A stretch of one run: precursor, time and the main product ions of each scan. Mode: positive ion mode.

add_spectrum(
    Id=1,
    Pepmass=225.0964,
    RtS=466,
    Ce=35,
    data={105.0492: 25, 147.0665: 11, 164.9985: 12, 169.0303: 7, 179.0530: 12, 181.1402: 5, 183.0119: 21, 183.9829: 100, 188.9958: 20, 196.9773: 8, 207.0334: 86, 208.0317: 34, 209.0006: 36, 216.0973: 5}
)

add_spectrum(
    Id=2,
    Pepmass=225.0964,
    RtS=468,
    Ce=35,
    data={104.9273: 24, 123.0016: 10, 147.0452: 16, 155.0369: 9, 179.0095: 33, 181.0095: 12, 182.9198: 11, 183.9603: 87, 189.1075: 15, 196.9872: 8, 204.0025: 10, 206.9698: 100, 208.0360: 27, 209.0569: 34}
)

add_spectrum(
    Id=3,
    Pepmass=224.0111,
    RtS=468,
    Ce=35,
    data={165.1368: 6, 177.9964: 7, 182.9133: 100, 196.1217: 4, 206.2196: 12, 207.1017: 35, 208.0829: 12}
)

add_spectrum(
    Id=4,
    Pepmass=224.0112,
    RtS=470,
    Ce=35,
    data={153.0888: 5, 178.0151: 8, 182.9777: 100, 196.1410: 3, 200.9017: 7, 206.0619: 8, 207.0636: 41, 208.0307: 15}
)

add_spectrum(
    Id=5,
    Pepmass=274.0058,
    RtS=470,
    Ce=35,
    data={130.0873: 8, 149.9508: 8, 163.0151: 33, 175.0287: 9, 180.0088: 10, 203.1565: 10, 228.1517: 33, 229.7417: 10, 231.0627: 23, 232.8618: 66, 237.9219: 29, 255.0401: 21, 256.1819: 100, 257.1823: 33}
)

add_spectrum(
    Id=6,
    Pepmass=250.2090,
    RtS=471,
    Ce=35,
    data={114.8424: 13, 115.9940: 20, 117.9136: 9, 173.0903: 34, 174.0835: 100, 180.1446: 14, 190.9787: 13, 194.0330: 11, 203.9862: 44, 208.9926: 76, 222.1323: 12, 226.8257: 15, 232.0608: 62, 233.1913: 21}
)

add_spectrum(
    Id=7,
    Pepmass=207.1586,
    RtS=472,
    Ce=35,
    data={88.8819: 17, 122.9621: 3, 129.0034: 6, 133.0124: 47, 145.0177: 29, 146.8544: 5, 149.1035: 3, 150.9664: 100, 161.0254: 3, 176.1259: 4, 178.8370: 6, 189.0632: 41}
)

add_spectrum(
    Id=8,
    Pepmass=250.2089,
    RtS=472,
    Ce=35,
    data={115.0836: 19, 116.0028: 37, 116.9344: 7, 173.2050: 47, 174.0838: 83, 175.9586: 14, 180.0600: 6, 204.2034: 20, 208.9667: 100, 221.9631: 18, 227.0118: 8, 232.0008: 22, 232.8966: 12, 234.0675: 9}
)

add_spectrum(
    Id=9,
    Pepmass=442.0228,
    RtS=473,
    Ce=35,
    data={271.0768: 18, 297.1641: 21, 301.1018: 47, 307.0482: 27, 315.2725: 63, 344.3019: 25, 385.2526: 80, 395.6751: 93, 396.8898: 100, 397.7626: 38, 400.7973: 21, 423.8861: 38, 425.0982: 27}
)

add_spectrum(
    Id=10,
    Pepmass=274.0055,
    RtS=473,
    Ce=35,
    data={141.1812: 7, 149.1070: 14, 163.0127: 11, 175.1442: 7, 177.2134: 11, 186.9413: 9, 193.8286: 9, 203.0590: 8, 228.1478: 39, 232.8908: 16, 238.2382: 12, 245.9914: 11, 256.0206: 100, 257.0158: 9}
)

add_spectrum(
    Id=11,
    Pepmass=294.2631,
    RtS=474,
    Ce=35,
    data={248.9742: 100, 252.9048: 3}
)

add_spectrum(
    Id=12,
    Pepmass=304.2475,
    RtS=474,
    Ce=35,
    data={183.0463: 4, 199.1657: 12, 218.8821: 3, 241.2203: 16, 243.1381: 4, 257.9580: 7, 258.9974: 25, 261.9260: 13, 262.8315: 100, 263.9350: 41, 277.1401: 12, 280.7621: 27, 286.1608: 71, 286.8605: 97}
)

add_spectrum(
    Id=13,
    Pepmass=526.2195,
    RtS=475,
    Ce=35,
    data={425.8375: 67, 445.8038: 94, 466.9396: 100, 495.7054: 77, 508.1810: 60}
)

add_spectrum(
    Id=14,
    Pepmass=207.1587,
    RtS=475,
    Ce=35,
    data={88.9518: 20, 128.8998: 4, 133.0892: 48, 145.0708: 34, 146.9333: 5, 151.0591: 100, 176.2088: 5, 179.1441: 4, 188.9835: 36}
)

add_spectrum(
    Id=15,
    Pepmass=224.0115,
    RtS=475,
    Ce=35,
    data={153.1114: 5, 177.7955: 6, 182.8741: 100, 200.8475: 5, 205.8827: 9, 207.0656: 29, 208.0603: 14}
)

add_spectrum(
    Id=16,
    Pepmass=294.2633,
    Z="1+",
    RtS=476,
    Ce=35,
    data={249.0838: 100, 276.0499: 4}
)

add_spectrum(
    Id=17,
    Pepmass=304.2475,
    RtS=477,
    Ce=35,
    data={102.9413: 3, 181.0345: 3, 190.0315: 3, 199.0868: 6, 203.1001: 5, 226.7948: 6, 260.0420: 10, 262.7887: 100, 272.1196: 4, 280.8422: 19, 286.1418: 79, 286.8740: 83}
)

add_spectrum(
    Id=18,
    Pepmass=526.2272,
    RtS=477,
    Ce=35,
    data={460.8480: 39, 467.1415: 95, 481.3587: 50, 484.7397: 100, 511.1174: 65}
)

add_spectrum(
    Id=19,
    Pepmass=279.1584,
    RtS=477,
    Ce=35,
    data={148.9789: 28, 166.9459: 13, 201.2105: 3, 204.8563: 100, 221.2100: 5, 223.0460: 4, 232.9388: 6, 237.7647: 13, 251.1736: 3, 261.1454: 16}
)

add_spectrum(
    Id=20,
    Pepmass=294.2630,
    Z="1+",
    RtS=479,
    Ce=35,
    data={249.0357: 100, 276.1096: 3}
)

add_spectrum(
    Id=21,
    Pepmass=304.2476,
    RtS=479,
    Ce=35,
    data={111.0060: 4, 199.0398: 8, 216.1215: 8, 218.9680: 5, 223.0279: 3, 241.2130: 5, 246.1208: 4, 257.9356: 3, 258.9942: 21, 262.9115: 100, 263.9398: 20, 280.6886: 15, 286.3367: 71, 287.0220: 77}
)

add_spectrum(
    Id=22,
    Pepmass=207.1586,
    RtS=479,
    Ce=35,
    data={88.9976: 21, 111.0156: 3, 129.0137: 6, 132.9400: 53, 145.0628: 28, 146.9741: 4, 151.0514: 100, 161.0384: 3, 176.0927: 4, 177.1061: 3, 179.0811: 5, 189.0511: 43}
)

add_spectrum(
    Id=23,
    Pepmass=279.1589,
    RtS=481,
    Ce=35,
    data={148.9575: 28, 166.9046: 5, 200.9964: 5, 204.9010: 100, 206.9492: 4, 233.0809: 7, 237.2136: 7, 237.9793: 7, 251.1215: 4, 261.0622: 18}
)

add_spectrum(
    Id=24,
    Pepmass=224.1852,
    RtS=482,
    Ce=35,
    data={164.9667: 4, 178.0220: 7, 182.8957: 100, 200.8967: 7, 206.0235: 9, 207.1693: 79, 208.0266: 21}
)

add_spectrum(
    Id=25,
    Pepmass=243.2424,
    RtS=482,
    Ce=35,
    data={120.8805: 5, 142.0269: 8, 168.9875: 5, 173.1886: 7, 182.9615: 18, 185.0275: 6, 196.9402: 13, 198.1488: 90, 200.9661: 13, 201.9331: 69, 215.0860: 25, 225.1482: 100, 226.1385: 11, 233.8058: 5}
)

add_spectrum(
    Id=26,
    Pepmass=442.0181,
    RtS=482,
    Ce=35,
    data={251.0234: 33, 268.0588: 22, 367.8650: 58, 385.7548: 38, 395.2389: 24, 401.0489: 100, 404.9930: 42, 418.8239: 17, 424.0468: 28, 426.8342: 22, 433.2512: 26}
)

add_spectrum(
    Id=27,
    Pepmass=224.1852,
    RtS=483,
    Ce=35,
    data={177.8629: 6, 182.9399: 100, 200.9218: 5, 206.1757: 12, 207.0008: 54, 208.0956: 13}
)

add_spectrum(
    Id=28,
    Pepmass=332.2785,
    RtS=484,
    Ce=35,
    data={141.0031: 17, 155.9893: 18, 223.0526: 30, 241.7254: 19, 260.0038: 34, 273.0244: 26, 285.8325: 48, 287.1675: 53, 290.0897: 73, 290.9333: 87, 304.3181: 46, 306.9804: 25, 312.3321: 28, 314.2910: 100}
)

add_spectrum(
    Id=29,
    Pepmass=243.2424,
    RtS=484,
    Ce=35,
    data={152.9128: 3, 172.0512: 7, 183.0620: 5, 184.0170: 4, 184.9604: 5, 185.9582: 5, 196.9206: 22, 198.2003: 100, 201.2322: 11, 201.9501: 27, 206.8597: 4, 215.1162: 15, 225.0110: 66, 225.9755: 9}
)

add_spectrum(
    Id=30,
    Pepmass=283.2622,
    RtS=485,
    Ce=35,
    data={94.9597: 18, 108.9657: 12, 123.0633: 7, 133.0968: 13, 135.0909: 23, 149.1892: 10, 177.1057: 17, 191.1304: 7, 225.1000: 6, 237.0572: 17, 242.0225: 19, 265.1230: 100, 267.1510: 10, 268.0970: 6}
)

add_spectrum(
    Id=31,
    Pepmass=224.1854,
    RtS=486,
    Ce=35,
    data={178.0028: 7, 182.8581: 100, 207.1771: 64, 208.0649: 9}
)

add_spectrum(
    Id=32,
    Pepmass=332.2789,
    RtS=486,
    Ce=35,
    data={125.0775: 8, 127.0469: 12, 149.1464: 9, 192.8881: 17, 236.0651: 12, 256.2973: 20, 269.0289: 32, 272.1577: 12, 286.1311: 21, 286.9358: 22, 289.9628: 8, 291.0261: 25, 313.7967: 100, 315.0332: 21}
)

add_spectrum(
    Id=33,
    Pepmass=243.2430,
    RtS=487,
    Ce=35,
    data={136.8766: 8, 152.9832: 10, 163.1088: 7, 173.0815: 7, 182.9718: 14, 187.2418: 7, 197.0536: 11, 198.1573: 100, 199.1504: 14, 201.9677: 34, 207.0832: 12, 215.0558: 30, 225.1231: 93, 225.9023: 8}
)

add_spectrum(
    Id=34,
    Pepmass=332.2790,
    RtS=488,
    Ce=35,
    data={110.8857: 19, 201.2325: 7, 239.8376: 9, 255.9981: 33, 269.1826: 10, 273.0361: 15, 285.7695: 23, 286.8560: 41, 288.8297: 14, 290.9075: 80, 291.9161: 10, 297.0572: 10, 313.8877: 100, 315.2259: 46}
)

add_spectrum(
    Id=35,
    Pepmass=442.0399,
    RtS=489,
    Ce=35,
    data={177.0340: 19, 298.8591: 13, 303.9600: 16, 315.1672: 30, 367.4055: 42, 382.2552: 35, 383.1158: 15, 385.3895: 35, 396.1435: 44, 424.0976: 100, 425.3167: 26}
)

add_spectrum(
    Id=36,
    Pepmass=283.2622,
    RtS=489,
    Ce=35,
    data={94.9882: 20, 121.0670: 7, 133.1179: 14, 135.1284: 9, 137.1422: 6, 149.0327: 12, 176.9702: 12, 213.1397: 7, 237.0044: 31, 239.1555: 9, 241.2490: 14, 242.0507: 8, 265.1104: 100, 266.9543: 7}
)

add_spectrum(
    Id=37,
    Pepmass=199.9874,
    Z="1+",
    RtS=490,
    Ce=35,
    data={158.8286: 100}
)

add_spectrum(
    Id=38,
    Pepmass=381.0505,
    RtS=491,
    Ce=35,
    data={194.0538: 17, 234.9561: 16, 264.1199: 14, 308.7488: 17, 321.9910: 100, 334.8392: 81, 337.6962: 22, 338.8685: 12, 339.9377: 85, 352.9203: 77, 362.2902: 83, 363.0451: 100, 363.9701: 60, 365.0022: 19}
)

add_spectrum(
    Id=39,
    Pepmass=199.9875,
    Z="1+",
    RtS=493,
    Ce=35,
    data={158.8551: 100, 182.1091: 4}
)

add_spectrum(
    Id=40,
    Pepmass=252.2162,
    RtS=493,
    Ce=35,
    data={151.0324: 5, 207.0440: 100, 210.9232: 10, 234.0091: 14, 235.1618: 6}
)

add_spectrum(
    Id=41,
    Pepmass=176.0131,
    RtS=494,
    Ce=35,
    data={120.0974: 3, 129.9960: 44, 132.0003: 6, 132.9243: 7, 134.9527: 100, 136.9619: 6, 147.9964: 18, 152.9522: 6, 157.8670: 54, 158.9676: 13, 161.0904: 17}
)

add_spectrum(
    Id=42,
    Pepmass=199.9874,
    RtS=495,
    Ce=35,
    data={158.9437: 100, 182.0786: 5}
)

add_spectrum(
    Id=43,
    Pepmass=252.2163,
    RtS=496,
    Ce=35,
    data={207.0502: 100, 210.9111: 12, 234.0652: 17, 235.1094: 5}
)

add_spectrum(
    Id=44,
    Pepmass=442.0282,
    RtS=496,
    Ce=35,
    data={353.7706: 64, 359.1299: 46, 367.7612: 48, 368.7771: 37, 369.7657: 33, 378.7343: 57, 383.3708: 74, 385.2665: 56, 397.2973: 100, 400.9941: 92, 404.9144: 57, 419.0115: 46, 423.8332: 28, 424.8279: 44}
)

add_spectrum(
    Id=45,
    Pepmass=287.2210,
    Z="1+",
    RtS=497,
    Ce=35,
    data={125.0320: 6, 174.9329: 21, 175.9149: 8, 187.1368: 6, 201.9801: 10, 203.0545: 100, 222.9118: 14, 224.8791: 31, 227.1872: 10, 242.8987: 8, 246.0374: 10, 260.2736: 9, 269.1101: 94, 270.0366: 20}
)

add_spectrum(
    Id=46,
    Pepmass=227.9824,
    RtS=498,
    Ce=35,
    data={186.9728: 100, 209.1705: 5, 210.0828: 6}
)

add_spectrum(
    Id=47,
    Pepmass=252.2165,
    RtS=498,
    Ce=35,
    data={150.9588: 4, 196.0615: 3, 207.0790: 100, 211.0012: 13, 224.1659: 5, 234.0231: 15, 234.9730: 5}
)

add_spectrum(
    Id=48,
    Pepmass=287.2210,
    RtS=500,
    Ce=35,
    data={175.0242: 28, 186.9675: 20, 199.1177: 12, 201.9931: 32, 203.0690: 100, 213.0341: 13, 223.0795: 27, 224.8127: 22, 231.0621: 18, 241.1458: 10, 245.0093: 21, 245.9196: 15, 259.0906: 9, 269.2999: 43}
)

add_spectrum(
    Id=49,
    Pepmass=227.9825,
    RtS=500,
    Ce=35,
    data={186.8618: 100, 210.1723: 4}
)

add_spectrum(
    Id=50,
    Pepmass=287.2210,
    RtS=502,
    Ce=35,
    data={159.1719: 9, 160.9391: 9, 174.8545: 20, 201.9639: 11, 202.9792: 87, 223.0096: 12, 224.9971: 12, 241.0376: 20, 243.1446: 8, 245.8793: 10, 259.2206: 17, 263.9717: 10, 268.9676: 100, 269.9854: 26}
)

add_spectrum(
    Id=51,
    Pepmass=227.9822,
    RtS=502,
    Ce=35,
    data={186.7928: 100, 210.0648: 5}
)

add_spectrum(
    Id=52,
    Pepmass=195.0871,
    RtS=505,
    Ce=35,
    data={88.8909: 10, 133.0439: 7, 137.9135: 100, 162.8744: 3, 166.9176: 4, 177.0138: 18}
)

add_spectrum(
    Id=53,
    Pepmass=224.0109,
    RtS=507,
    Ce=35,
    data={152.0533: 3, 177.9660: 5, 182.9313: 100, 200.7646: 10, 205.8810: 10, 206.9944: 33, 208.0684: 19}
)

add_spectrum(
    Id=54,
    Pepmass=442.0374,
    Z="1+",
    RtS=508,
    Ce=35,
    data={205.2233: 40, 267.9244: 25, 283.3130: 42, 314.0363: 51, 351.7530: 25, 368.1869: 41, 374.8722: 30, 379.3839: 81, 395.6998: 37, 397.2547: 46, 401.1699: 70, 423.2364: 51, 423.9693: 100, 424.8725: 75}
)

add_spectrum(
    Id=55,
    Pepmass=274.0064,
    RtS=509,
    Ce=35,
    data={107.0730: 13, 176.0397: 12, 189.2362: 22, 210.0125: 13, 215.0168: 19, 217.9431: 12, 228.1830: 48, 229.0416: 30, 230.0861: 37, 231.1136: 15, 232.9270: 74, 238.2617: 12, 255.8766: 100, 256.9644: 16}
)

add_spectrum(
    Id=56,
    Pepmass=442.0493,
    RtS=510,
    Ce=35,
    data={367.8713: 100, 368.8239: 42, 386.0376: 40, 395.8928: 100, 397.4838: 68, 399.2265: 27, 400.8631: 31, 423.2825: 35, 423.9916: 47}
)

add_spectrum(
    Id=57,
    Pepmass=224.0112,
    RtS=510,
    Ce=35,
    data={153.0143: 5, 177.9294: 6, 182.9456: 100, 195.0473: 4, 207.0518: 37, 208.0246: 20}
)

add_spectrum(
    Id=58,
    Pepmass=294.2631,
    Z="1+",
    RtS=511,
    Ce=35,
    data={249.0329: 100, 276.1677: 4}
)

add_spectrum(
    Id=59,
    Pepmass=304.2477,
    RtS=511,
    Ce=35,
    data={112.9009: 4, 218.8739: 4, 233.8684: 4, 244.0113: 5, 245.0293: 3, 257.8517: 6, 259.0709: 23, 262.8371: 100, 263.9520: 14, 276.1461: 4, 277.0920: 11, 283.9087: 7, 286.2991: 94, 287.0731: 55}
)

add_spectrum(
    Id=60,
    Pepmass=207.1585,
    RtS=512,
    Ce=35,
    data={88.9740: 19, 128.8824: 4, 133.0296: 45, 144.9980: 22, 146.9147: 5, 149.1498: 3, 151.0849: 100, 160.8923: 7, 165.0692: 4, 166.1152: 3, 176.1063: 5, 178.9472: 5, 189.0855: 36}
)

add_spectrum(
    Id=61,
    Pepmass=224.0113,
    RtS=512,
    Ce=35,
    data={153.1281: 4, 178.0186: 5, 182.9054: 100, 195.1082: 4, 200.8468: 7, 205.0770: 5, 206.1518: 10, 207.1267: 30, 208.0724: 14}
)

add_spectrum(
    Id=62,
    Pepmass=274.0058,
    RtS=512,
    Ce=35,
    data={136.9967: 14, 148.0215: 14, 177.1880: 13, 199.1112: 20, 214.9052: 39, 216.1437: 18, 217.0886: 22, 228.2813: 27, 229.1263: 33, 232.9931: 100, 238.0757: 15, 255.2890: 49, 256.2559: 94, 257.2752: 36}
)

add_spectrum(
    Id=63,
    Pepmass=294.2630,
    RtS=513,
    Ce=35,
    data={249.0069: 100, 276.0471: 3}
)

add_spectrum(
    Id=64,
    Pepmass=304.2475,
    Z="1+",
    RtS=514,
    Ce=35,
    data={183.0559: 4, 199.2246: 3, 223.0033: 4, 233.2632: 7, 244.9446: 8, 258.9578: 21, 262.8927: 92, 263.8491: 6, 268.9525: 9, 280.8538: 19, 286.1097: 43, 286.9156: 100, 295.0130: 5}
)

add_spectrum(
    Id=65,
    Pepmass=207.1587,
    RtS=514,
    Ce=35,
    data={88.9751: 23, 123.0079: 3, 128.9203: 4, 132.9952: 55, 145.0339: 34, 146.9788: 8, 149.1202: 3, 150.9269: 100, 161.0856: 4, 176.0228: 3, 177.0656: 4, 179.0129: 5, 188.9805: 39, 191.0100: 4}
)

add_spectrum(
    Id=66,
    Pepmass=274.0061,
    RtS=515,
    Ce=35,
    data={104.9369: 14, 120.9938: 10, 149.0535: 33, 202.0005: 9, 203.2448: 11, 214.8094: 14, 217.2277: 15, 227.9054: 38, 229.9139: 15, 232.9465: 38, 251.0401: 15, 255.2377: 57, 256.0767: 100, 264.7056: 23}
)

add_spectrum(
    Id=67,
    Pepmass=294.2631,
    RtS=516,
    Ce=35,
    data={249.0804: 100, 252.9502: 3, 275.9294: 3}
)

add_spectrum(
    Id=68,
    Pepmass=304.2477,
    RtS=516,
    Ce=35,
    data={166.0068: 4, 199.0700: 13, 202.9509: 4, 218.7603: 10, 245.0529: 6, 258.8378: 26, 262.9012: 100, 263.8932: 25, 269.0759: 8, 274.0059: 6, 280.9061: 12, 286.0494: 58, 286.7542: 98, 288.0869: 4}
)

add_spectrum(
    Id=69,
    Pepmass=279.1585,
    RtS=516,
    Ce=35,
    data={149.0851: 36, 167.0004: 14, 173.0744: 3, 204.8599: 100, 221.2013: 8, 233.0662: 4, 234.9942: 4, 237.0660: 7, 237.9456: 12, 261.0604: 27}
)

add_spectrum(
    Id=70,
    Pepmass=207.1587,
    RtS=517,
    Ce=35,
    data={88.9547: 20, 128.9186: 5, 132.9626: 49, 145.1118: 35, 146.9557: 8, 151.0650: 100, 160.9380: 4, 176.0052: 3, 178.9597: 6, 189.1065: 36}
)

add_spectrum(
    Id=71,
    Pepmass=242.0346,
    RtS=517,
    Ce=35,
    data={109.0830: 6, 127.1682: 6, 140.9569: 5, 156.0898: 7, 179.2118: 13, 181.8372: 10, 183.1306: 5, 183.8891: 7, 194.0892: 6, 196.0719: 16, 197.0990: 6, 201.0273: 100, 213.9415: 15, 224.1602: 43}
)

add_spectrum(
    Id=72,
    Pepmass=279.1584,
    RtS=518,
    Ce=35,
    data={94.9931: 4, 119.0022: 3, 148.9966: 34, 166.8064: 10, 201.0595: 5, 204.8271: 100, 221.0025: 3, 232.9814: 8, 243.2491: 4, 261.0670: 31}
)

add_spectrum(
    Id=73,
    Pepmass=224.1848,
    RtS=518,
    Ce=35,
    data={177.9490: 9, 182.8291: 100, 200.8209: 5, 206.2467: 13, 207.0551: 57, 208.1251: 16}
)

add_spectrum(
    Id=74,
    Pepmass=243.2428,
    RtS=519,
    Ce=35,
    data={141.8880: 12, 152.8847: 13, 155.0325: 8, 181.0400: 5, 182.8532: 4, 184.9735: 7, 187.0796: 5, 197.0435: 25, 198.1835: 100, 201.0935: 8, 201.9377: 47, 215.1730: 7, 225.1651: 75, 226.8987: 6}
)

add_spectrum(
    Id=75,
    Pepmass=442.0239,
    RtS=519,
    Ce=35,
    data={221.0114: 33, 263.0457: 49, 334.7634: 36, 342.1219: 41, 368.1083: 36, 384.8763: 60, 395.2339: 31, 396.0329: 60, 397.8045: 52, 415.0766: 36, 423.0260: 49, 424.0309: 100}
)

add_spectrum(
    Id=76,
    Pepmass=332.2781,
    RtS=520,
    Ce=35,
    data={188.1497: 8, 211.0289: 14, 251.2722: 12, 254.1038: 14, 255.7948: 8, 269.1395: 14, 273.1640: 10, 285.9513: 14, 287.0106: 40, 289.7868: 18, 290.7319: 34, 311.9574: 12, 313.6648: 100, 314.3061: 47}
)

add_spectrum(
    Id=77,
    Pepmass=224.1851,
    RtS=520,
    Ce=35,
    data={178.0009: 6, 182.8926: 100, 200.7642: 8, 206.1273: 11, 207.0528: 64, 208.0326: 17}
)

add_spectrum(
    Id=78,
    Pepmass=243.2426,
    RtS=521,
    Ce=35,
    data={85.1061: 3, 136.9206: 5, 141.8538: 3, 153.0296: 11, 180.9307: 4, 183.0044: 4, 197.0450: 17, 198.1235: 100, 199.1304: 9, 201.8712: 56, 214.9050: 9, 219.9715: 5, 225.1687: 80, 226.2428: 5}
)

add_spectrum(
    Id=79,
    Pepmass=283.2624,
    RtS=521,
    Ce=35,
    data={109.0013: 13, 121.0791: 8, 133.0469: 12, 135.0678: 17, 149.0013: 12, 165.1192: 11, 168.9891: 8, 176.9390: 21, 236.9781: 32, 241.1157: 9, 241.9760: 12, 247.2739: 37, 265.1346: 100, 267.0893: 8}
)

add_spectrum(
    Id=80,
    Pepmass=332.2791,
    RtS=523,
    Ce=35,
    data={209.1229: 7, 254.1610: 12, 269.0803: 15, 272.9437: 11, 286.9166: 12, 288.1664: 14, 290.8992: 72, 291.8671: 10, 296.0277: 15, 304.3226: 8, 311.2438: 22, 313.3876: 56, 314.0878: 100, 315.1846: 29}
)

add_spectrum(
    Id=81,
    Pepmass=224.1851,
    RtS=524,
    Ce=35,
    data={177.9588: 7, 182.8882: 100, 200.7840: 6, 206.0049: 5, 207.0386: 82, 208.1085: 18}
)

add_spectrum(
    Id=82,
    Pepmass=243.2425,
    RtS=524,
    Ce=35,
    data={141.9599: 13, 152.9725: 17, 169.1666: 13, 182.8875: 9, 187.2335: 5, 197.0901: 10, 198.1912: 100, 201.0931: 18, 201.9877: 47, 207.0826: 6, 212.7791: 7, 215.1736: 18, 225.1384: 72, 226.9289: 8}
)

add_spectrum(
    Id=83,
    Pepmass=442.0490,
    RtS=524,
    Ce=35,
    data={315.1321: 24, 339.2465: 36, 400.6935: 100, 401.4464: 100, 403.2137: 52, 405.2519: 65, 424.7869: 36, 440.0127: 62}
)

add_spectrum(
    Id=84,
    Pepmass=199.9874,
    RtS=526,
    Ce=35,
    data={158.8494: 100, 181.9974: 6}
)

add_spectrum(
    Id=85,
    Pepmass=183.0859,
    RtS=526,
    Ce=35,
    data={141.8485: 100, 147.0222: 9, 165.0596: 16}
)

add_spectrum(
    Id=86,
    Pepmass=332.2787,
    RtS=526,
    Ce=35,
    data={227.2744: 6, 238.0738: 8, 255.2399: 6, 269.0247: 11, 271.0510: 5, 273.0049: 6, 286.7622: 23, 288.0088: 7, 290.8486: 42, 291.7329: 5, 296.2158: 10, 313.8361: 100, 315.0433: 8, 324.3545: 16}
)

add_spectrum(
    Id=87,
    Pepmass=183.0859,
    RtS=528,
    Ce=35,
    data={141.8358: 100, 147.0322: 9, 165.0398: 16}
)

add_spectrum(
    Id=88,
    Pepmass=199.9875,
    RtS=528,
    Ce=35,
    data={158.9000: 100, 182.0682: 6}
)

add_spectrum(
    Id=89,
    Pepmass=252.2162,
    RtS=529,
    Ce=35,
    data={150.8962: 3, 207.1348: 100, 210.9962: 11, 224.0726: 4, 233.9748: 21, 235.0219: 4}
)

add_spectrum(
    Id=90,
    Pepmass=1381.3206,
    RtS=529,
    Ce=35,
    data={1333.3336: 100}
)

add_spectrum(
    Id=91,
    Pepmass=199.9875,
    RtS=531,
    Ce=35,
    data={158.9498: 100, 181.9913: 3}
)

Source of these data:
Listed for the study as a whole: Petroselinum crispum, blank sample
Mass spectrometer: LTQ-FT (Thermo Fisher Scientific)
Run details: treatment: greenhouse grown, 34S labeled; tissue: shoot; cultivar: Paramount; organism: Petroselinum crispum
Study: LC-MS analysis of parsley
